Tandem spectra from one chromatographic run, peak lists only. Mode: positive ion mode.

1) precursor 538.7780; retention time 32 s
strong (>30%): 127.0864 155.0814 226.1191 244.1298
medium (5-30%): 70.0646 126.0551 128.0904 129.1019 147.0769 156.0846 195.1131 198.1228 252.1342 283.1409 340.1619 372.2242 409.1826 413.2140 454.2038 461.7404 462.2431 538.7781

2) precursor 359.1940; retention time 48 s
strong (>30%): 110.0711 185.1037 254.1622
medium (5-30%): 70.0651 112.0873 122.0700 150.0662 167.0932 194.1289 195.1135 206.1042 213.1236 234.0972 237.1361 252.1101 255.1633
weak (<5%): 111.0748 116.0688 129.1017 186.1078 195.0864 244.1288

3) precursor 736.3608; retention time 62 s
strong (>30%): 736.3600
medium (5-30%): 110.0710 197.1034 214.1301 257.1255 258.1096 412.1943 496.2620 585.3020 585.8002 599.2982 599.8007 607.8111 663.3264 663.8249 664.3324 727.8488 728.3496
weak (<5%): 226.1193 275.1354 380.1710 728.8504

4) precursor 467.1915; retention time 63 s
strong (>30%): 155.0828 288.1176 403.1615 444.6790 445.1828 458.6786 467.1912
medium (5-30%): 70.0648 224.0853 302.1157 332.1344 379.1515 380.1534 388.1525 394.1555 403.6584 420.6689 421.1619 429.6784 436.1701 452.1793 459.1784

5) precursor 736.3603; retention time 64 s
strong (>30%): 736.3603
medium (5-30%): 110.0715 197.1038 214.1298 226.1183 257.1257 258.1098 275.1345 412.1926 496.2632 585.2989 585.8039 599.2974 599.7991 607.8123 608.3072 663.3257 663.8269 727.8494 728.3528
weak (<5%): 439.2414 664.3284

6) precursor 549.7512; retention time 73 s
strong (>30%): 127.0873 147.0771 155.0820 244.1296
medium (5-30%): 128.0900 156.0820 188.0701 195.1136 198.1205 226.1193 227.1046 245.1321 252.1361 340.1273 349.1877 354.1723 377.1654 424.1900 472.7168 473.2192 523.2579 523.7689

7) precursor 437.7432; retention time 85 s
strong (>30%): 70.0650 127.0863 129.1023 155.0812 186.1240 244.1292 283.1769 380.2293
medium (5-30%): 98.0597 126.0548 128.0893 147.0768 156.0853 167.1171 195.1134 227.1025 245.1331 252.1356 284.1814 312.1789 372.2241 381.2299

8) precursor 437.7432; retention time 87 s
strong (>30%): 70.0649 127.0866 129.1022 155.0815 186.1239 244.1296 283.1771 380.2299
medium (5-30%): 98.0599 126.0550 128.0898 147.0763 156.0854 167.1177 195.1130 245.1324 252.1343 284.1801 312.1788 372.2257 381.2323
weak (<5%): 227.1035

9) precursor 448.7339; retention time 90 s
strong (>30%): 70.0653 127.0863 155.0812 388.1988
medium (5-30%): 110.0712 147.0768 156.0853 226.1177 244.1303 252.1333 266.1112 283.1786 291.1422 292.1343 323.1706 389.1821 402.2098 420.2199 421.2238
weak (<5%): 169.0598 344.1799 394.1977

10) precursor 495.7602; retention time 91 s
strong (>30%): 127.0861 155.0811
medium (5-30%): 70.0651 115.0882 147.0740 156.0853 226.1177 227.1026 244.1297 252.1360 340.1619 341.1825 370.1964 383.2027 418.7213 419.2201 448.7315 467.7107 479.2375
weak (<5%): 283.1356 470.7193 476.1987

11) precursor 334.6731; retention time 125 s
strong (>30%): 110.0713
medium (5-30%): 70.0643 83.0583 84.0793 95.0619 112.0892 127.0877 129.1010 130.0840 136.0759 149.0618 166.0606 176.1168 186.1258 193.0964 195.1131 225.0979 235.1171 244.1306 245.1122 254.1658 275.1286

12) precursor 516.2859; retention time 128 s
strong (>30%): 127.0863 155.0818 245.1133 516.2847
medium (5-30%): 70.0635 112.0876 128.0888 129.1012 186.1235 194.1304 195.1117 212.1411 237.1353 246.1166 252.1349 254.1635 283.1773 284.1807 306.1918 334.1914 488.2689 505.3072

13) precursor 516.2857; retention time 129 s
strong (>30%): 127.0863 155.0821 245.1135
medium (5-30%): 70.0648 129.1024 156.0825 186.1245 195.1136 212.1358 224.1430 237.1361 252.1347 254.1602 283.1780 284.1746 306.1900 309.1902 334.1877 351.2180 516.2858
weak (<5%): 194.1283 439.2491

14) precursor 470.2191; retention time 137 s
strong (>30%): 127.0866 155.0816
medium (5-30%): 70.0652 126.0584 128.0909 147.0777 156.0859 167.0826 167.1178 195.1103 227.0992 244.1300 245.1330 252.1350 296.1287 326.1478 344.6599 378.1754 417.1842 423.1992 445.2068 463.1914

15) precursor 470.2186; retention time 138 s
strong (>30%): 127.0858 155.0820
medium (5-30%): 70.0648 98.0598 110.0691 126.0539 128.0933 139.0838 147.0775 156.0831 167.0801 167.1165 177.0492 195.1098 244.1300 252.1354 349.1776 366.1339 400.1639 417.1854 445.2043 463.1918

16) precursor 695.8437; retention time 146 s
strong (>30%): 244.1294
medium (5-30%): 147.0763 155.0818 185.0918 227.1051 245.1321 271.1509 331.1618 496.2615 553.2823 695.8431
weak (<5%): 70.0649 127.0854 130.0492 226.1192 317.1599 332.1634 525.2880 574.2840 574.7819 650.3358 687.3350

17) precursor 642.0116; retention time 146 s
strong (>30%): 127.0863 155.0814
medium (5-30%): 70.0646 98.0601 126.0528 128.0902 129.1016 156.0832 167.1176 186.1248 195.1137 252.1350 283.1418 283.1759 349.1866 380.2297 477.2772 590.3195 590.6520 591.3219 640.3076 642.0153

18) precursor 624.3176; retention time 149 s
strong (>30%): 622.0254
medium (5-30%): 127.0864 129.1018 155.0810 157.0960 252.1333 283.1752 380.2271 540.0040
weak (<5%): 70.0643 126.0548 185.0916 186.1237 195.1126 216.1341 226.1178 244.1291 283.1400 393.9691 475.9914 477.9863 558.0150

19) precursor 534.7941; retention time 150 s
strong (>30%): 127.0863 155.0812 244.1292 283.1765 380.2289
medium (5-30%): 70.0647 98.0596 126.0547 129.1019 156.0844 167.1177 186.1237 195.1127 252.1342 312.1790 349.1863 360.7053 381.2315 409.2314 457.7568 477.2805 526.2972

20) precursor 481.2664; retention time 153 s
strong (>30%): 127.0887 129.1042 155.0841 244.1336 283.1816 380.2359
medium (5-30%): 70.0661 126.0567 128.0912 147.0784 156.0871 157.0994 167.0839 185.0954 186.1271 195.1166 245.1365 252.1387 264.1392 284.1847 339.1724 381.2389

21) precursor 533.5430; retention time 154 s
strong (>30%): 127.0886 155.0842 244.1338 283.1817 380.2359
medium (5-30%): 70.0660 98.0616 126.0569 129.1045 156.0872 167.1208 186.1272 195.1164 252.1387 312.1850 349.1930 360.7126 381.2386 409.2384 457.7658 477.2903 526.3067

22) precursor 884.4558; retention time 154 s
strong (>30%): 244.1338 884.4552
medium (5-30%): 147.0789 157.1001 185.0954 245.1367 283.1821 354.1837 380.2360 467.2690 762.8931 763.3948 792.4130 792.9125 875.9440 876.4453
weak (<5%): 227.1070 372.1943 692.3834 707.3761 749.4058 763.8948

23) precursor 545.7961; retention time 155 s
strong (>30%): 70.0658 126.0566 127.0884 155.0840 244.1334 341.1879
medium (5-30%): 98.0614 115.0885 128.0919 147.0786 156.0869 167.1206 195.1161 198.1273 226.1226 227.1077 245.1359 252.1389 283.1448 342.1898 397.2256 480.2630

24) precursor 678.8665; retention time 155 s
strong (>30%): 129.1042 155.0839 157.0997 185.0946 226.1220 244.1333
medium (5-30%): 70.0658 126.0571 127.0884 147.0790 186.1273 195.1162 198.1268 245.1341 252.1391 266.1185 283.1451 283.1799 323.1770 380.2312 565.3164 662.3702

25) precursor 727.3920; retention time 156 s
strong (>30%): 127.0884 155.0841
medium (5-30%): 70.0655 98.0611 126.0573 128.0913 147.0793 156.0873 167.1210 195.1167 244.1337 252.1388 341.1879 349.1914 380.2373 675.6954 676.0312 676.3654
weak (<5%): 342.1910 611.3275 676.7000 727.3892

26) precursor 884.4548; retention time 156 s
strong (>30%): 244.1332 884.4534
medium (5-30%): 147.0785 157.0995 185.0951 245.1371 283.1817 354.1828 380.2351 467.2661 749.4066 762.8920 763.3908 792.4108 792.9095 876.4434
weak (<5%): 155.0842 227.1071 282.1492 692.3828 763.8910 875.9432

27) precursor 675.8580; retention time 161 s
strong (>30%): 127.0859 155.0807 244.1285
medium (5-30%): 70.0647 98.0593 126.0541 129.1016 147.0763 156.0844 167.1170 186.1238 195.1124 226.1182 252.1336 283.1398 283.1757 341.1797 349.1858 380.2269 477.2757 625.9980 629.3362

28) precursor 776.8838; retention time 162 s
strong (>30%): 244.1259 246.1167 357.1465 380.2231 598.8142 623.3426 720.3905 776.8826
medium (5-30%): 70.0637 127.0845 129.1009 147.0739 155.0786 226.1147 229.0895 283.1360 283.1708 340.1197 477.2732 526.2896 599.3148 721.3933

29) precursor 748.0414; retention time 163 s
strong (>30%): 127.0837 155.0782 244.1241 252.1279 341.1743
medium (5-30%): 70.0630 126.0519 129.0994 156.0817 167.1140 195.1082 226.1137 283.1335 380.2193 504.2343 504.5686 536.5843 536.9170 639.3046 696.3513 696.6848 697.0172

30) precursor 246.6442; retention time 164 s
strong (>30%): 70.0637 86.0941 112.0840 115.0837 120.0778 140.0780 173.0877 197.0990 232.1347
medium (5-30%): 95.0576 103.0510 116.0682 124.0849 127.0832 130.0949 152.0783 155.0781 158.0892 166.0816 172.1034 175.1156 215.1095

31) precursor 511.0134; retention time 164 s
strong (>30%): 70.0631 126.0518 127.0837 155.0778 195.1081 226.1138 244.1232 380.2201
medium (5-30%): 98.0571 129.0993 167.1153 186.1198 198.1201 213.1183 252.1293 271.1437 283.1326 283.1693 349.1794 366.2066 477.2626 477.7539

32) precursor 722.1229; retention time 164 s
strong (>30%): 127.0843 155.0788 244.1252 380.2224
medium (5-30%): 70.0638 98.0581 126.0523 129.0998 147.0740 156.0826 167.1151 186.1208 195.1098 226.1155 245.1285 252.1301 283.1358 283.1721 349.1807 381.2259 477.2728 574.3224

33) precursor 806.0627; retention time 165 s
strong (>30%): 70.0636 126.0526 127.0841 155.0789 226.1150 244.1253 283.1355 380.2225 749.0397
medium (5-30%): 115.0848 129.0997 157.0932 195.1096 198.1203 252.1296 283.1722 477.2721 623.3406 720.3893 748.7075 749.3759 806.0641

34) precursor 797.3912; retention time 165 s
strong (>30%): 70.0636 126.0527 127.0842 129.1004 155.0789 226.1145 244.1257 283.1365 354.1707 380.2218 525.2328 623.3391 740.0338 740.3689
medium (5-30%): 115.0836 195.1097 198.1199 252.1292 283.1721 508.2049 622.3138 740.7051

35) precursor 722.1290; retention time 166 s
strong (>30%): 127.0854 155.0800 244.1272 380.2252
medium (5-30%): 70.0642 98.0587 126.0541 129.1008 147.0751 156.0831 167.1161 186.1224 195.1110 226.1163 245.1301 252.1321 283.1386 283.1740 349.1851 381.2285 477.2774 623.3459

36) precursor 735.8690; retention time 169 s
strong (>30%): 126.0545 127.0863 155.0811 244.1287
medium (5-30%): 70.0647 98.0595 129.1016 147.0764 156.0845 157.0962 167.1176 186.1239 195.1125 226.1185 252.1339 283.1395 283.1765 331.1601 349.1859 380.2276 477.2777 697.1013

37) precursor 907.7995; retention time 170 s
strong (>30%): 157.0970 244.1292 380.2286 907.7980
medium (5-30%): 155.0814 185.0920 195.1129 226.1181 283.1402 283.1764 457.7573 458.2579 467.2589 477.2790 574.3314 598.8226 599.3233 623.3486 720.4014 762.8796 763.3815 817.4540

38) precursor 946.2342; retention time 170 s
strong (>30%): 70.0647 126.0545 127.0860 155.0814 157.0970 185.0920 195.1122 226.1182 244.1290 252.1338 283.1401 283.1756 380.2280 477.2766 658.3500 752.0597 752.3940 762.8788 763.3787 938.4946 946.2343
medium (5-30%): 129.1019

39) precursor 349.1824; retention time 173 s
strong (>30%): 349.1827
medium (5-30%): 110.0709
weak (<5%): 93.0449 120.0783 136.0751 241.1353

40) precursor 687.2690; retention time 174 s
strong (>30%): 136.0700 249.1497 277.1433 279.0861 411.1337
medium (5-30%): 86.0927 133.0552 137.0732 231.0525 248.0778 250.1529 251.0926 278.1467 280.0894 392.1656 393.1242 394.1093 412.1367 440.1992 555.2213 687.2687
weak (<5%): 230.0676

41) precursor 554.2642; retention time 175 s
strong (>30%): 213.1144 554.2645
medium (5-30%): 70.0625 116.0655 155.0759 209.0853 214.1178 226.1095 233.1199 240.1346 244.1187 268.1303 294.1451 434.2153 434.7150 448.2113 505.7380 506.2388
weak (<5%): 115.0834 127.0815 325.1458 358.1721

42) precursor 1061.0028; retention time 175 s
strong (>30%): 127.0813 155.0753 226.1100 1061.0042
medium (5-30%): 70.0616 126.0495 244.1205 252.1243 283.1305 341.1682 349.1734 354.1635 380.2129 451.2483 687.2724 885.1017 972.8076 973.1388 973.4723 1022.2325 1022.4886 1022.7350

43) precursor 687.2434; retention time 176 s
strong (>30%): 136.0647 249.1404 277.1326
medium (5-30%): 86.0895 133.0501 137.0680 226.1001 231.0432 248.0679 250.1436 251.0828 278.1354 279.0755 392.1512 393.1086 411.1180 440.1818 555.1977 687.2425
weak (<5%): 233.0729 280.0782 412.1202

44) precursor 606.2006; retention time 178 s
strong (>30%): 70.0620 86.0927 115.0816 126.0494 127.0814 155.0756 169.0895 195.1059 198.1162 226.1101 283.1286 328.0996 354.1612
medium (5-30%): 84.0404 141.0961 157.0919 213.1166 244.1190 266.1398 380.1789 381.1645 593.2983

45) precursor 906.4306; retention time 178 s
strong (>30%): 127.0806 155.0752 226.1096 354.1614 842.0798 906.4277
medium (5-30%): 70.0625 115.0818 126.0502 157.0897 244.1215 252.1241 283.1284 297.1445 341.1660 349.1739 743.3631 743.7008 744.0376 842.4125 842.7459 867.9106

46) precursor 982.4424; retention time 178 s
strong (>30%): 226.1097 244.1194 354.1619 451.2122 885.0953
medium (5-30%): 147.0706 155.0754 227.1112 243.1352 245.1224 297.1440 323.1569 340.1861 694.3224 747.3478 786.0514 786.3832 786.7215 787.0484 884.7633 885.4302 885.7645

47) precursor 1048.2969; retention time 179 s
strong (>30%): 127.0862 155.0816 252.1346 984.8531 1048.2949
medium (5-30%): 226.1189 244.1289 349.1867 354.1776 363.2029 451.2673 548.3167 549.3240 952.4992 984.5248 985.1852 985.5231 1009.2814 1009.5302 1009.7805 1010.0361 1027.4912

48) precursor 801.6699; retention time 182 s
strong (>30%): 127.0855 155.0809 226.1176 250.1190 278.1128 391.1963 411.1498 656.0158 656.3484
medium (5-30%): 70.0648 126.0546 183.1481 195.1127 244.1280 252.1339 354.1767 392.1953 451.2644 514.2497 524.2322 554.2583 656.6834

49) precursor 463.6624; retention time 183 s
strong (>30%): 107.0485 136.0755 261.1076 270.1120 318.1272 326.1252 329.1198 347.1412 362.1429 419.1577 419.6591
medium (5-30%): 252.1024 257.1056 279.1183 306.1085 310.1108 311.1217 319.1228 338.1257 353.1342 398.1351 404.1494

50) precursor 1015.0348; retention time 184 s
strong (>30%): 155.0810 1015.0345
medium (5-30%): 127.0864 244.1288 252.1344 349.1860 451.2653 548.3184 549.3216 694.3875 791.4374 792.4445 937.4943 937.9976 938.4992
weak (<5%): 156.0843 354.2138 429.2454 674.3243 888.9710 938.9967 1001.5714

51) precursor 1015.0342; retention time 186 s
strong (>30%): 155.0811 1015.0351
medium (5-30%): 127.0865 244.1291 245.1135 252.1341 349.1878 451.2671 548.3171 549.3229 694.3839 791.4387 792.4402 937.4928 937.9993 938.5014
weak (<5%): 70.0648 195.1120 253.1351 503.2623 674.3275 1001.5712

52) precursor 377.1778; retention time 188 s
strong (>30%): 319.1719 377.1765
medium (5-30%): 110.0701
weak (<5%): 120.0827 129.0997 131.0032 136.0759 193.0996 195.0953 250.9658 320.1761 321.1833 375.1920

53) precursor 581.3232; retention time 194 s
strong (>30%): 261.1636 279.1339 309.6896 327.2142
medium (5-30%): 70.0649 195.1121 197.1036 213.1384 214.1303 247.1665 280.1369 295.6939 299.2194 310.1897 328.2163 358.2165 358.7180 424.2655 521.3209 529.3137 544.2751
weak (<5%): 363.2028

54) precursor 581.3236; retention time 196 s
strong (>30%): 261.1641 279.1339 309.6884 327.2143
medium (5-30%): 70.0650 126.0545 195.1121 197.1044 213.1379 214.1292 247.1657 266.1503 280.1379 295.6927 299.2183 310.1903 358.2149 358.7196 424.2621 529.3188 544.2745
weak (<5%): 199.1419

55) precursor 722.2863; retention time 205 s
strong (>30%): 133.0602 136.0752 231.0622 248.0883 287.0546
medium (5-30%): 137.0784 188.0665 213.0485 221.0900 230.0753 233.0909 249.1603 251.1017 279.0973 336.1181 365.1477 393.1391 411.1522 422.1661 471.1866 524.2317 707.3408

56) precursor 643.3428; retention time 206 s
strong (>30%): 136.0748 229.1537 233.1269 261.1220 383.2287 480.2809 643.3442
medium (5-30%): 70.0642 126.0537 155.0799 234.1299 252.1346 262.1283 286.1772 384.2318 415.1956 481.2832
weak (<5%): 137.0793 230.1544 287.1814 367.2001 416.1979

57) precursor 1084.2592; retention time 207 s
strong (>30%): 226.1192 244.1290 582.2486 697.2753 748.7173 749.0520
medium (5-30%): 244.0935 283.1390 339.1677 380.2308 453.2088 622.6595 623.3494 680.2567 740.3836 749.3850 749.7274 796.3428 932.9799 933.4863 1010.0198 1010.5215

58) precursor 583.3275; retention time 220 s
strong (>30%): 583.3298
medium (5-30%): 110.0703 120.0805 136.0750 292.1681 334.1721 558.0232
weak (<5%): 155.0818 166.0617 167.1153 195.1156 217.1397 219.1444 226.1192 235.1196 239.1107 279.1339 376.1883 389.2165 395.2010 407.7037 570.2851

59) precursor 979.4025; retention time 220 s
strong (>30%): 86.0960 167.0813 185.0917 203.1391 254.1137 280.1655 298.1765 339.1662 453.2085 500.3064 582.2512 697.2783 796.3444
medium (5-30%): 157.0965 244.0920 311.1724 411.2598 501.3091 587.3378 609.3188 869.3328 869.8311

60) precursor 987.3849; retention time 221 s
strong (>30%): 938.3959 938.8961 939.3984 941.4019 941.9073 942.4119 987.3863
medium (5-30%): 86.0960 185.0907 298.1753 359.1237 453.2067 500.3072 582.2466 609.3196 697.2736 719.2571 837.3333 893.8723 894.3632 929.8810 939.8994

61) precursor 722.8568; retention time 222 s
strong (>30%): 229.1542 355.1606
medium (5-30%): 70.0642 199.1079 227.1018 230.1592 233.1289 244.1295 318.1453 335.1727 339.1999 356.1644 389.1806 446.2039 583.3088 584.3115 666.2859
weak (<5%): 132.1020 136.0765 290.1498 551.2831 555.2554

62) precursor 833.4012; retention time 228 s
strong (>30%): 229.1546 355.1613
medium (5-30%): 70.0646 136.0758 193.0963 227.1016 230.1577 244.1297 278.1137 335.1708 339.2026 356.1649 389.1820 583.3077 584.3118 779.4314
weak (<5%): 101.0700 199.1094 209.0942 318.1447 446.2032 566.2831

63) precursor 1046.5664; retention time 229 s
strong (>30%): 535.2867 632.3412 729.3923 730.3948 1046.5648
medium (5-30%): 341.1834 415.2347 438.2334 439.2401 512.2885 536.2901 609.3379 610.3401 633.3418 731.3954 876.4575 877.4633 931.5010
weak (<5%): 226.1191 484.2987 614.3277 932.5087

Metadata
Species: Homo sapiens
Instrument: maXis
Sample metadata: material: saliva; extract: methanol; time: time point 4
Study: SEED - Saliva Metabolomics
Tags: SEED, Saliva
